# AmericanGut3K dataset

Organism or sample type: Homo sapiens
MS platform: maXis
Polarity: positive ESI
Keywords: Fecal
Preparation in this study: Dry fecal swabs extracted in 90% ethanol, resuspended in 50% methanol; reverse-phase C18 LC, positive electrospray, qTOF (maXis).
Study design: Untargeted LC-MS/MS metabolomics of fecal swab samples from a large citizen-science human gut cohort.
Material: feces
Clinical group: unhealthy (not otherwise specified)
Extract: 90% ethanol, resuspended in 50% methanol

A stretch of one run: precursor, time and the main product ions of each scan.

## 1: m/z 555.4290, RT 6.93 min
(255.232,100)
(537.399,17)
(256.235,16)
(555.429,7)
(538.400,5)

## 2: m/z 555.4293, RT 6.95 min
(255.232,100)
(256.236,18)
(537.399,18)
(555.429,7)
(538.403,6)

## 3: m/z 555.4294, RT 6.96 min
(255.232,100)
(256.234,16)
(537.400,15)
(555.430,7)
(538.406,5)

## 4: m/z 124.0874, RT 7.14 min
(124.087,100)
(124.039,11)
(124.237,5)

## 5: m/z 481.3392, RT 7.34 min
(283.261,100)
(479.339,66)
(284.262,41)
(133.084,38)
(89.055,32)
(87.042,25)
(177.116,24)
(479.379,21)
(479.203,13)
(155.095,12)
(406.166,12)
(221.233,11)
(432.814,10)
(134.088,10)
(164.102,9)
(131.061,9)
(197.227,9)
(211.139,8)
(285.269,8)
(330.232,8)
(127.075,8)
(353.223,8)
(361.312,8)
(146.090,7)
(219.116,7)
(437.234,7)
(113.058,7)
(260.212,7)
(166.092,7)
(309.184,7)
(445.257,7)
(112.117,6)
(203.121,6)
(329.300,6)
(188.141,6)
(221.127,6)

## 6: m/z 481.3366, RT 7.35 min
(283.262,100)
(479.337,19)
(177.113,18)
(284.266,14)
(133.084,13)
(89.059,10)
(178.115,8)
(155.099,5)
(282.944,4)

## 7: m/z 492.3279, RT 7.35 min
(283.264,100)
(284.265,17)
(89.056,13)
(133.085,12)
(166.092,8)
(171.139,8)
(123.116,7)
(416.322,5)
(239.225,5)
(171.176,4)
(219.214,4)
(232.137,4)
(490.395,4)
(107.913,4)
(451.182,4)
(144.075,4)

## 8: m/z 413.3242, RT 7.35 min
(413.325,100)
(307.262,16)
(411.472,7)
(396.413,6)
(359.930,5)
(378.383,5)
(238.931,4)
(137.129,4)
(398.320,4)
(193.188,4)
(151.148,4)
(235.248,4)
(240.892,3)
(121.100,3)
(411.189,3)
(240.825,3)
(139.146,3)

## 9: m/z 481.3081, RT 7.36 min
(481.307,100)
(283.263,61)
(133.085,17)
(89.059,11)
(479.333,10)
(284.263,8)
(177.116,6)
(144.079,3)
(155.097,3)

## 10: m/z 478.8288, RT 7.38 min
(283.262,100)
(133.085,33)
(89.059,21)
(177.111,18)
(284.270,11)
(199.127,7)
(232.121,6)
(120.085,6)
(443.358,5)
(199.168,4)
(102.067,4)
(171.134,4)
(229.117,4)
(210.190,4)
(285.271,4)

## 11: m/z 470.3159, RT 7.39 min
(283.261,100)
(284.262,12)
(144.081,9)
(133.086,7)
(283.219,5)
(239.232,5)
(470.318,5)
(305.252,4)
(92.900,4)
(213.923,4)
(286.201,4)

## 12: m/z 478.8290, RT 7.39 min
(283.266,100)
(133.082,20)
(123.115,12)
(284.258,10)
(95.083,8)
(174.118,7)
(177.113,6)
(470.821,6)
(188.103,5)
(283.024,5)
(351.197,5)
(470.281,5)
(239.246,5)
(120.074,5)
(307.221,5)
(377.194,5)
(199.164,5)
(456.269,5)
(91.075,4)
(159.078,4)
(224.026,4)
(131.073,4)
(459.264,4)
(91.055,4)

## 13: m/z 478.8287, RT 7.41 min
(283.262,100)
(89.058,22)
(284.267,21)
(109.100,12)
(285.265,11)
(81.069,10)
(240.239,8)
(80.053,7)
(127.110,7)
(340.714,7)
(97.098,7)
(132.100,7)
(282.907,7)
(135.103,6)
(155.181,6)
(423.227,6)
(133.099,6)
(262.181,6)
(459.268,6)
(178.113,6)
(232.119,6)
(239.238,6)
(235.142,5)
(276.150,5)
(295.259,5)
(86.097,5)
(87.042,5)
(217.101,5)
(477.309,5)

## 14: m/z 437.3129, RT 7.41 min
(283.261,100)
(98.984,94)
(284.264,30)
(89.057,15)
(435.309,13)
(133.087,11)
(221.139,9)
(134.090,8)
(394.345,8)
(85.101,7)
(144.075,6)
(315.250,6)
(435.365,6)
(146.090,6)
(283.198,6)
(95.083,6)
(177.106,6)
(102.066,5)
(235.197,5)
(83.082,4)
(377.264,4)
(174.062,4)

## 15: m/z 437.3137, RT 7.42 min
(98.984,100)
(283.264,75)
(89.060,24)
(133.085,17)
(177.112,15)
(377.268,13)
(435.327,10)
(239.237,10)
(301.161,10)
(131.075,8)
(391.059,8)
(80.055,8)
(173.134,8)
(227.992,8)
(284.292,8)
(335.296,7)
(123.040,7)
(232.126,7)
(116.995,7)
(435.371,7)
(319.308,7)
(376.151,6)
(102.068,6)
(240.230,6)
(235.235,6)
(190.118,5)
(239.147,5)
(165.085,5)
(212.949,5)
(285.266,5)
(319.257,5)
(286.235,5)

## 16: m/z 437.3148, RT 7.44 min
(98.984,100)
(283.264,61)
(133.084,28)
(89.060,20)
(435.303,15)
(284.266,15)
(177.113,12)
(159.125,11)
(218.875,10)
(116.992,9)
(267.142,9)
(377.255,9)
(433.384,8)
(434.780,8)
(187.108,8)
(183.141,7)
(210.105,7)
(123.123,7)
(266.188,7)
(220.135,7)
(138.138,7)
(95.084,6)
(268.177,6)
(311.202,6)
(379.219,6)
(121.097,6)
(219.123,6)
(122.917,5)
(231.194,5)
(359.140,5)
(221.135,5)
(199.168,5)
(169.156,5)
(376.289,5)
(317.138,4)

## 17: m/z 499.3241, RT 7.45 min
(499.323,100)
(496.378,17)
(497.341,17)
(177.111,15)
(233.229,14)
(172.192,13)
(496.313,12)
(117.092,11)
(283.251,9)
(464.159,9)
(149.115,9)
(109.094,9)
(133.087,9)
(283.167,9)
(176.100,8)
(441.240,8)
(441.308,8)
(134.090,8)
(218.138,7)
(261.250,7)
(295.069,7)
(319.312,7)
(249.141,7)
(371.233,7)
(242.836,6)
(271.060,6)
(280.270,6)
(322.289,6)
(349.173,6)
(144.074,6)
(260.243,6)
(376.112,6)
(321.269,6)
(497.428,6)
(242.188,5)
(85.099,5)

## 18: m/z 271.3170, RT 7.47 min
(271.316,100)
(88.075,39)
(153.095,28)
(254.249,22)
(85.099,20)

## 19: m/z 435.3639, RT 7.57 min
(283.261,100)
(98.983,69)
(284.268,22)
(116.991,19)
(377.309,13)
(433.309,11)
(195.121,10)
(89.064,10)
(227.201,10)
(119.000,9)
(199.012,9)
(284.123,8)
(250.081,8)
(138.982,7)
(386.162,7)
(133.084,7)
(283.191,7)
(149.134,6)
(334.091,6)
(435.368,6)
(416.991,5)
(428.823,5)
(243.213,5)
(352.291,5)

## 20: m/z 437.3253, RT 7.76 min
(437.322,100)
(98.984,49)
(116.993,6)
(435.310,3)

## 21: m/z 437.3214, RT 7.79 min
(437.324,100)
(98.984,93)
(116.994,6)
(133.088,6)

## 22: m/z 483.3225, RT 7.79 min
(481.351,100)

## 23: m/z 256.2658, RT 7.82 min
(256.262,100)
(98.100,13)
(181.164,9)
(105.103,4)

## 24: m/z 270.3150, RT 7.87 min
(270.312,100)
(85.101,8)
(125.136,6)
(113.098,6)
(250.116,5)
(84.089,5)
(225.110,4)

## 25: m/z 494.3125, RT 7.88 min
(311.295,100)
(494.317,24)
(297.278,23)
(312.298,20)
(177.110,19)
(133.084,15)
(227.204,14)
(313.305,12)
(98.984,10)
(298.278,10)
(89.056,9)
(355.776,9)
(175.094,8)
(228.205,7)
(492.470,6)
(81.066,6)
(80.055,6)
(171.139,5)
(283.185,5)
(443.390,5)
(95.084,4)
(442.373,4)
(201.185,4)
(415.257,4)

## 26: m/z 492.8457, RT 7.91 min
(311.295,100)
(312.296,24)
(133.085,19)
(177.113,18)
(89.058,16)
(297.279,10)
(267.267,7)
(221.137,6)
(227.200,5)
(166.095,5)
(87.046,4)
(102.064,4)

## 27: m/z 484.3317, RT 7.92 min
(311.294,100)
(312.301,33)
(115.115,12)
(117.090,11)
(89.060,11)
(355.322,8)
(465.383,8)
(167.177,8)
(481.265,8)
(267.264,7)
(482.355,6)
(175.133,6)
(481.342,5)
(159.131,5)
(334.008,5)
(201.163,4)
(276.153,4)
(307.319,4)
(311.240,4)
(118.094,4)
(163.149,4)
(175.095,4)

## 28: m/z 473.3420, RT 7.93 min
(311.294,100)
(133.085,24)
(312.294,23)
(89.059,20)
(177.111,20)
(470.350,9)
(471.339,9)
(175.125,7)
(283.269,6)
(97.103,5)
(137.141,5)
(115.110,4)
(153.000,4)
(96.092,4)
(115.079,4)
(459.298,4)
(168.108,4)

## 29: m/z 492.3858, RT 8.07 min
(311.294,100)
(312.298,35)
(283.264,11)
(457.348,10)
(313.308,9)
(465.369,8)
(85.062,6)
(89.063,6)
(98.983,6)
(209.101,5)
(288.068,5)
(444.277,5)
(133.087,5)
(203.117,5)
(329.189,5)
(158.119,4)
(420.516,4)

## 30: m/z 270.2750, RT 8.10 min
(270.278,100)
(85.101,6)
(113.125,4)
(109.100,4)

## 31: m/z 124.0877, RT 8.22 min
(124.086,100)
(83.061,11)

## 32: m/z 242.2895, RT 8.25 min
(85.101,100)
(128.071,19)
(210.922,16)
(221.891,12)

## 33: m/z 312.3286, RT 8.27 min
(312.326,100)
(270.275,4)
(157.107,4)
(171.120,3)
(308.901,3)
(235.176,3)
(255.202,2)
(279.234,2)
(295.284,2)

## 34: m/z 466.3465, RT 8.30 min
(272.046,100)
(155.095,67)
(93.071,63)
(346.336,63)
(89.059,60)
(239.187,58)
(200.204,56)
(133.086,54)
(209.069,54)
(177.115,52)
(85.105,50)
(388.176,48)
(209.189,46)
(361.027,46)
(431.254,46)
(439.837,46)
(270.314,42)
(419.377,38)
(299.060,35)
(464.513,33)

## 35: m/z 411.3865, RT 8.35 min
(109.100,100)
(267.266,10)
(411.385,7)
(326.327,7)
(393.370,6)
(392.283,5)
(110.103,5)
(151.151,5)
(99.117,5)
(390.818,4)
(396.368,4)
(394.414,4)

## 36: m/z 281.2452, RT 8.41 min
(85.063,100)
(95.084,86)
(266.283,70)
(111.078,67)
(137.128,56)
(223.192,56)
(203.177,53)
(248.886,53)
(83.087,51)
(119.084,51)
(175.147,51)
(155.140,44)
(179.139,42)
(184.142,39)
(139.118,35)
(264.214,35)
(207.177,33)
(245.214,33)
(144.107,28)

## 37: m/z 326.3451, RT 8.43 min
(326.342,100)
(284.290,51)
(78.979,12)
(307.271,7)
(285.297,7)
(324.327,7)
(133.087,7)
(98.982,6)
(95.083,5)
(157.968,5)

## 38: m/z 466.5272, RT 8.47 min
(466.534,100)
(242.939,8)
(353.923,8)
(451.369,8)
(137.128,7)
(239.150,7)
(133.087,7)
(381.162,6)
(345.348,5)
(267.138,5)
(341.198,5)
(223.065,5)
(408.190,5)
(162.903,5)
(464.177,5)
(175.117,4)
(384.960,4)
(249.133,4)
(376.161,4)
(95.014,4)
(463.411,4)
(148.082,4)
(407.169,4)

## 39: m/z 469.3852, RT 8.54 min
(469.388,100)
(466.540,28)
(467.339,20)
(467.534,10)
(201.165,3)
(240.145,3)
(166.057,2)
(162.903,2)
(412.725,2)
(466.384,2)
(316.044,2)
(466.496,2)
(183.097,2)
(297.298,2)
(93.068,2)
(195.115,2)
(242.282,2)
(133.087,2)
(259.122,2)
(467.263,2)
(305.117,2)
(231.184,1)
(349.160,1)
(405.867,1)
(327.095,1)
(190.900,1)
(263.239,1)
(422.440,1)

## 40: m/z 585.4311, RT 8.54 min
(583.411,100)
(582.407,89)
(582.899,80)
(227.202,35)
(558.021,15)
(583.467,15)
(137.137,14)
(344.324,14)
(345.358,13)
(222.144,12)
(358.269,12)
(582.331,12)
(123.995,11)
(188.151,11)
(331.208,11)
(346.358,10)
(465.426,10)
(559.025,10)
(253.152,10)
(311.299,10)
(87.041,10)
(111.077,10)
(278.265,10)
(123.122,9)
(583.349,9)
(583.901,9)
(155.109,9)
(223.239,9)
(227.172,9)
(429.240,9)
(95.086,9)
(482.331,9)
(525.410,9)
(539.391,9)
(197.115,8)
(280.262,8)
